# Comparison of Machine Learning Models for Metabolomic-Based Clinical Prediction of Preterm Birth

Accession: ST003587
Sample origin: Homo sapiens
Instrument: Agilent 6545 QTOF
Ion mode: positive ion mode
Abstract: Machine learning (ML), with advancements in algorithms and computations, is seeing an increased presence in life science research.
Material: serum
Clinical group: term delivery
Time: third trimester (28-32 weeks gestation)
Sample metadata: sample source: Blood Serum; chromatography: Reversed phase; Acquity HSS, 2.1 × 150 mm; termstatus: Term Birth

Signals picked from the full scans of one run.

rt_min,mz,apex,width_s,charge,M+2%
7.21,332.653,5.4e2,4,-,-
7.22,251.125,1.9e3,8,1,-
7.22,353.193,6.0e2,7,-,-
7.22,477.285,1.7e3,9,2,-
7.22,499.298,1.2e3,10,-,-
7.22,277.120,5.6e2,3,-,-
7.23,488.300,7.7e2,4,-,-
7.23,181.058,6.5e2,3,-,-
7.23,138.549,5.7e2,3,-,-
7.23,466.313,5.4e2,3,-,-
7.23,300.198,8.6e2,3,-,-
7.24,285.167,1.3e3,5,-,-
7.24,160.544,1.1e3,4,-,-
7.24,263.088,9.9e2,3,-,-
7.24,543.323,6.9e2,10,2,-
7.24,241.108,6.2e2,3,-,-
7.24,285.071,6.8e2,4,-,-
7.25,217.120,8.0e2,5,-,-
7.26,241.141,2.1e3,5,-,-
7.26,219.159,1.9e3,3,-,-
7.26,263.123,1.8e3,5,1,-
7.26,170.084,1.6e3,4,2,-
7.26,266.145,1.5e3,4,2,-
7.26,127.112,1.2e3,4,-,-
7.26,320.101,1.0e3,4,-,-
7.26,521.312,8.6e2,8,-,-
7.26,150.072,8.3e2,4,-,-
7.26,347.208,8.2e2,2,-,-
7.26,172.028,6.1e2,4,-,-
7.26,330.263,5.5e2,3,-,-
7.26,499.799,5.4e2,9,-,-
7.27,131.002,1.9e3,4,-,-
7.27,167.143,1.7e3,3,-,-
7.27,291.156,1.6e3,8,-,-
7.27,188.000,1.4e3,4,-,-
7.27,327.141,1.2e3,6,-,-
7.27,313.097,6.7e2,3,-,-
7.27,57.069,5.6e2,4,-,-
7.27,145.122,5.0e2,4,-,-
7.27,414.300,4.8e2,3,-,-
7.27,309.167,1.6e3,6,-,-
7.27,175.080,5.6e2,4,-,-
7.27,565.337,4.8e2,9,-,-
7.28,445.276,3.1e3,6,-,-
7.28,209.115,1.9e3,4,-,-
7.28,345.223,1.4e3,8,-,-
7.29,416.225,4.9e2,5,-,-
7.30,446.279,5.8e2,7,-,-
7.30,418.235,5.8e2,7,-,-
7.31,265.177,3.3e3,10,1,-
7.31,389.250,3.0e3,9,-,-
7.32,219.174,6.2e2,3,-,-
7.32,440.248,5.1e2,10,-,-
7.32,465.244,4.7e2,5,-,-
7.33,433.275,2.1e3,10,1,-
7.34,123.081,9.1e2,8,-,-
7.34,255.157,1.1e3,4,-,-
7.34,378.151,6.6e2,4,-,-
7.35,185.154,1.4e3,4,-,-
7.35,132.567,8.7e2,3,-,-
7.35,123.117,8.5e2,4,-,-
7.35,163.075,2.9e3,4,1,-
7.35,351.177,1.6e3,5,-,-
7.35,477.301,1.1e3,10,-,-
7.35,499.230,5.1e2,3,-,-
7.36,239.127,3.0e3,4,-,-
7.36,105.033,7.5e2,4,-,-
7.36,279.192,6.9e2,14,-,-
7.36,275.124,6.2e2,6,-,-
7.36,249.109,1.3e3,6,-,-
7.36,323.080,7.2e2,4,-,-
7.36,247.094,6.6e2,4,-,-
7.36,355.210,5.5e2,4,-,-
7.36,337.197,5.3e2,11,-,-
7.37,226.052,1.4e3,3,-,-
7.37,102.970,1.3e3,73,-,-
7.37,159.554,1.0e3,4,-,-
7.37,390.251,8.5e2,7,-,-
7.37,90.976,6.5e2,6,-,-
7.37,169.053,5.6e2,3,-,-
7.37,221.158,5.0e2,2,-,-
7.38,243.055,2.6e3,3,-,-
7.38,311.182,1.2e3,7,-,-
7.38,187.065,1.2e3,3,-,-
7.38,125.986,1.2e3,12,-,-
7.38,265.141,1.1e3,13,-,-
7.38,355.143,1.1e3,3,-,-
7.38,215.059,9.1e2,3,-,-
7.38,220.935,5.2e2,2,-,-
7.38,84.959,2.2e3,63,-,-
7.38,199.181,7.1e2,3,-,-
7.38,210.080,7.1e2,3,-,-
7.38,267.193,6.5e2,5,-,-
7.39,81.521,3.3e3,88,-,-
7.39,205.143,1.0e3,2,-,-
7.39,296.255,9.7e2,3,-,-
7.39,218.115,6.5e2,3,-,-
7.39,87.044,5.2e2,3,-,-
7.40,158.154,1.9e3,3,-,-
7.40,387.204,5.7e2,3,-,-
7.40,332.183,5.4e2,4,-,-
7.41,402.169,8.0e2,2,-,-
7.41,307.100,8.0e2,5,-,-
7.41,342.263,5.2e2,6,-,-
7.42,170.083,2.8e3,7,-,-
7.42,309.129,2.2e3,5,1,-
7.42,299.146,1.1e3,5,-,-
7.42,351.180,7.5e2,2,-,-
7.42,605.356,5.4e2,3,-,-
7.43,388.088,1.1e3,4,-,-
7.43,237.109,1.0e3,6,-,-
7.43,190.001,1.0e3,5,-,-
7.43,369.188,7.3e2,9,-,-
7.43,297.130,5.4e2,6,-,-
7.43,188.000,3.6e3,6,-,-
7.43,150.072,2.6e3,8,-,-
7.43,355.195,2.0e3,3,2,-
7.43,459.292,1.8e3,4,1,-
7.43,230.144,1.6e3,4,2,-
7.43,57.069,1.4e3,6,-,-
7.43,365.125,1.3e3,4,1,-
7.43,248.117,1.2e3,4,-,-
7.43,172.028,1.1e3,7,-,-
7.43,475.256,9.7e2,3,-,-
7.43,257.107,8.5e2,4,-,-
7.43,252.129,8.1e2,6,-,-
7.43,367.172,6.9e2,8,-,-
7.43,149.012,5.9e2,7,-,-
7.43,482.740,5.8e2,3,2,-
7.43,357.192,5.2e2,3,-,-
7.44,127.112,3.1e3,6,1,-
7.44,511.234,2.9e3,3,1,29
7.44,461.268,2.6e3,3,-,-
7.44,275.117,2.3e3,3,-,-
7.44,371.098,2.0e3,4,1,-
7.44,247.122,1.8e3,2,-,-
7.44,481.274,1.7e3,3,-,-
7.44,349.204,1.5e3,3,2,-
7.44,319.083,1.5e3,5,-,-
7.44,240.129,1.3e3,4,2,-
7.44,109.101,1.1e3,7,-,-
7.44,107.966,9.8e2,4,-,-
7.44,325.093,9.8e2,4,-,-
7.44,247.620,8.3e2,3,-,-
7.44,366.182,8.3e2,3,-,-
7.44,356.195,6.9e2,3,2,-
7.44,373.664,5.9e2,3,-,-
7.44,374.167,5.9e2,4,-,-
7.44,170.585,5.2e2,8,-,-
7.44,488.226,5.1e2,3,-,-
7.44,223.048,5.0e2,3,-,-
7.44,456.284,4.8e2,2,-,-
7.44,339.219,1.8e3,3,2,-
7.44,145.122,1.1e3,5,-,-
7.44,230.248,1.0e3,5,-,-
7.44,245.621,8.9e2,4,-,-
7.44,276.156,7.4e2,4,-,-
7.44,361.069,5.1e2,4,-,-
7.45,512.203,7.4e2,4,-,-
7.45,263.123,1.8e3,6,-,-
7.45,318.075,1.2e3,7,-,-
7.45,307.151,8.7e2,17,-,-
7.46,279.156,1.5e3,9,-,-
7.46,175.080,1.2e3,8,-,-
7.46,313.097,7.2e2,7,-,-
7.47,349.158,9.9e2,5,-,-
7.47,112.991,5.5e2,8,-,-
7.47,151.567,4.8e2,6,-,-
7.47,245.115,2.2e3,4,-,-
7.47,289.140,8.0e2,4,-,-
7.47,369.224,7.5e2,3,-,-
7.48,313.198,2.9e3,6,-,-
7.48,293.172,2.0e3,8,-,-
7.48,281.135,1.8e3,5,1,-
7.48,294.138,4.9e2,5,-,-
7.49,290.268,1.5e3,3,-,-
7.49,359.203,7.9e2,6,-,-
7.49,385.182,6.9e2,7,-,-
7.49,371.203,6.0e2,6,-,-
7.49,282.113,5.8e2,4,-,-
7.50,293.136,3.5e3,5,-,-
7.50,249.146,1.9e3,11,-,-
7.50,315.177,7.9e2,5,-,-
7.51,261.145,9.4e2,6,-,-
7.51,311.145,9.3e2,7,-,-
7.51,259.130,6.2e2,7,-,-
7.51,217.120,1.1e3,5,-,-
7.51,223.168,7.1e2,7,-,-
7.51,403.229,6.0e2,9,-,-
7.51,243.158,5.8e2,3,-,-
7.52,247.130,2.0e3,6,-,-
7.53,295.187,1.8e3,4,-,-
7.53,205.120,6.8e2,7,-,-
7.54,211.131,2.0e3,4,-,-
7.55,528.820,6.4e2,9,-,-
7.55,550.833,5.5e2,10,-,-
7.55,337.162,1.5e3,4,-,-
7.55,184.170,6.0e2,7,-,-
7.56,484.292,1.7e3,8,-,-
7.56,396.741,7.1e2,8,-,-
7.56,506.806,6.8e2,9,-,-
7.56,572.344,6.8e2,8,-,-
7.56,407.203,3.4e3,4,1,-
7.56,462.279,1.7e3,11,2,-
7.56,295.151,1.6e3,6,-,-
7.56,459.801,5.8e2,9,-,-
7.57,528.318,1.1e3,11,-,-
7.57,440.266,2.0e3,10,2,-
7.57,506.305,1.6e3,9,1,-
7.57,550.331,9.3e2,9,-,-
7.57,272.258,4.9e2,3,-,-
7.58,374.226,9.9e2,10,-,-
7.58,259.093,8.8e2,4,-,-
7.58,725.463,8.5e2,9,1,-
7.58,484.794,7.8e2,10,-,-
7.58,594.357,5.8e2,9,2,-
7.58,437.788,5.1e2,12,-,-
7.58,393.187,4.8e2,2,-,-
7.59,418.253,1.9e3,10,2,-
7.59,219.135,9.2e2,14,-,-
7.59,769.489,7.2e2,11,-,-
7.59,447.256,5.4e2,19,-,-
7.59,681.438,1.2e3,9,1,-
7.60,158.154,2.2e3,4,-,-
7.60,396.240,1.6e3,10,-,-
7.60,405.250,5.7e2,2,-,-
7.61,302.214,3.2e3,3,1,-
7.61,239.125,2.3e3,4,-,-
7.61,148.562,8.5e2,4,-,-
7.61,199.133,5.6e2,4,-,-
7.62,239.162,6.8e2,5,-,-
7.62,301.140,1.8e3,4,1,-
7.62,637.412,1.1e3,10,-,-
7.64,221.151,6.2e2,9,-,-
7.65,68.993,1.2e3,48,-,-
7.65,593.385,8.0e2,12,-,-
7.65,507.339,5.1e2,7,-,-
7.65,500.378,8.9e2,7,-,-
7.65,203.146,6.5e2,7,-,-
7.65,61.509,4.9e2,55,-,-
7.66,122.097,4.8e2,21,-,-
7.66,225.128,1.5e3,7,-,-
7.67,286.143,3.4e3,3,1,-
7.67,297.167,1.0e3,13,-,-
7.67,221.115,8.2e2,4,-,-
7.67,249.109,7.4e2,4,-,-
7.67,267.156,8.7e2,7,-,-
7.67,483.352,5.0e2,6,-,-
7.68,469.269,4.7e2,10,-,-
7.69,548.339,2.5e3,6,-,-
7.70,549.356,1.0e3,9,-,-
7.70,203.104,1.7e3,4,-,-
7.70,315.215,1.1e3,7,-,-
7.70,181.122,1.1e3,4,-,-
7.71,206.118,1.6e3,3,-,-
7.71,229.199,7.0e2,8,-,-
7.71,285.257,2.1e3,4,-,-
7.72,343.294,6.6e2,3,-,-
7.72,119.960,5.1e2,54,-,-
7.72,231.063,2.7e3,4,1,-
7.72,268.188,2.0e3,8,1,-
7.72,163.039,1.0e3,4,-,-
7.72,297.130,6.7e2,6,-,-
7.73,185.154,7.1e2,4,-,-
7.74,259.094,3.1e3,3,-,-
7.74,289.201,1.5e3,3,-,-
7.75,237.146,2.0e3,4,-,-
7.75,271.190,1.8e3,4,1,-
7.75,184.591,7.4e2,3,-,-
7.76,329.194,7.3e2,4,-,-
7.76,180.102,5.7e2,4,-,-
7.76,191.146,5.1e2,5,-,-
7.76,365.169,4.8e2,4,-,-
7.77,213.128,1.3e3,4,-,-
7.77,223.167,5.7e2,6,-,-
7.77,429.247,5.0e2,3,-,-
7.77,88.509,4.8e2,29,-,-
7.78,470.286,5.8e2,4,-,-
7.79,448.303,8.4e2,5,-,-
7.79,316.187,7.5e2,4,-,-
7.79,529.203,7.0e2,3,-,-
7.79,333.165,6.0e2,9,-,-
7.79,363.213,5.9e2,5,-,-
7.82,172.169,1.5e3,4,-,-
7.82,281.172,1.1e3,18,-,-
7.83,313.197,4.9e2,6,-,-
7.83,405.187,1.0e3,4,-,-
7.83,208.065,7.6e2,4,-,-
7.83,209.115,5.3e2,11,-,-
7.84,139.581,4.9e2,4,-,-
7.84,242.284,1.4e3,3,-,-
7.84,255.192,6.6e2,4,-,-
7.85,180.136,2.1e3,4,-,-
7.86,413.136,2.4e3,9,1,-
7.86,391.208,1.5e3,4,1,-
7.86,214.253,1.1e3,8,-,-
7.86,251.125,1.4e3,5,-,-
7.86,483.255,1.2e3,4,1,-
7.86,351.214,8.8e2,3,-,-
7.86,247.166,8.6e2,4,-,-
7.86,623.391,6.8e2,12,-,-
7.87,109.101,7.8e2,4,-,-
7.87,230.248,2.7e3,5,1,-
7.87,411.198,9.1e2,3,-,-
7.87,293.136,8.1e2,7,-,-
7.87,359.182,5.3e2,8,-,-
7.88,492.319,5.4e2,13,-,-
7.88,579.365,1.2e3,12,-,-
7.88,579.854,5.5e2,9,-,-
7.89,431.260,2.0e3,6,1,-
7.89,337.161,7.6e2,5,-,-
7.89,557.841,5.8e2,11,-,-
7.89,442.336,5.4e2,12,-,-
7.90,228.268,1.0e3,7,-,-
7.90,601.365,5.8e2,10,-,-
7.90,256.171,4.9e2,10,-,-
7.91,403.265,3.3e3,12,1,-
7.91,535.339,1.7e3,11,1,-
7.91,557.339,9.7e2,11,-,-
7.92,503.318,2.5e3,7,1,-
7.92,295.151,2.2e3,4,1,-
7.92,535.828,7.6e2,10,-,-
7.92,124.087,4.9e2,18,-,-
7.93,491.314,2.3e3,12,-,-
7.93,583.253,4.9e2,4,-,-
7.94,447.290,3.3e3,11,-,-
7.94,239.162,2.5e3,4,-,-
7.94,513.313,1.3e3,11,2,-
7.94,315.213,1.2e3,4,-,-
7.94,633.254,8.0e2,4,1,-
7.95,238.021,1.5e3,3,2,-
7.95,459.068,5.3e2,5,-,-
7.95,162.039,5.3e2,5,-,-
7.95,510.835,4.7e2,9,-,-
7.96,178.014,2.4e3,4,2,-
7.96,158.519,1.6e3,4,2,-
7.96,258.534,1.6e3,3,2,-
7.96,179.014,1.2e3,4,-,-
7.96,302.999,9.9e2,4,-,-
7.96,150.016,9.8e2,3,-,-
7.96,171.027,5.9e2,4,-,-
7.96,236.073,5.9e2,4,-,-
7.96,198.973,5.8e2,4,-,-
7.96,175.025,5.7e2,5,-,-
7.96,219.048,1.8e3,4,-,-
7.96,359.239,1.2e3,8,-,-
7.96,339.177,8.2e2,10,-,-
7.96,469.789,6.4e2,11,-,-
7.96,249.109,4.7e2,4,-,-
7.97,321.166,1.1e3,4,-,-
7.97,491.802,7.1e2,11,-,-
7.97,180.012,5.4e2,4,-,-
7.98,303.156,7.1e2,5,-,-
7.98,292.188,5.6e2,3,-,-
7.98,367.211,1.5e3,4,-,-
7.98,212.088,9.2e2,3,-,-
7.98,423.178,5.0e2,3,-,-
7.99,385.221,2.2e3,3,1,-
7.99,469.287,1.5e3,10,-,-
8.00,225.195,8.3e2,3,-,-
8.00,194.152,4.9e2,4,-,-
8.00,249.206,4.8e2,5,-,-
8.01,447.775,5.8e2,13,-,-
8.01,277.141,2.6e3,7,1,-
8.01,425.260,1.3e3,11,-,-
8.01,251.162,6.4e2,7,-,-
8.02,281.135,7.1e2,4,-,-
8.02,221.115,4.7e2,7,-,-
8.02,173.173,4.7e2,4,-,-
8.02,273.146,9.5e2,6,-,-
8.03,249.146,3.7e3,10,-,-
8.04,385.138,1.4e3,4,-,-
8.04,425.762,6.3e2,10,-,-
8.05,381.234,5.2e2,11,-,-
8.06,247.130,1.6e3,5,-,-
8.07,70.012,2.3e3,121,-,-
8.07,223.130,1.4e3,5,-,-
8.07,225.148,7.5e2,4,-,-
8.07,101.949,5.5e2,37,-,-
8.07,250.149,4.9e2,12,-,-
8.08,275.161,7.3e2,9,-,-
8.08,209.154,7.1e2,5,-,-
8.09,261.110,5.6e2,4,-,-
8.09,437.214,5.0e2,2,-,-
8.10,403.250,6.6e2,5,-,-
8.11,307.187,3.3e3,3,1,-
8.12,178.123,1.0e3,4,-,-
8.13,128.951,9.7e2,119,-,-
8.13,417.245,6.7e2,8,-,-
8.13,225.128,5.3e2,8,-,-
8.13,425.213,1.0e3,6,-,-
8.15,265.104,6.3e2,7,-,-
8.15,271.130,5.6e2,5,-,-
8.17,305.172,1.1e3,6,-,-
8.17,337.161,4.8e2,11,-,-
8.18,265.141,1.1e3,4,-,-
8.18,305.208,1.0e3,5,-,-
8.18,307.223,5.2e2,9,-,-
8.18,369.224,3.0e3,4,1,-
8.19,299.182,2.3e3,4,1,-
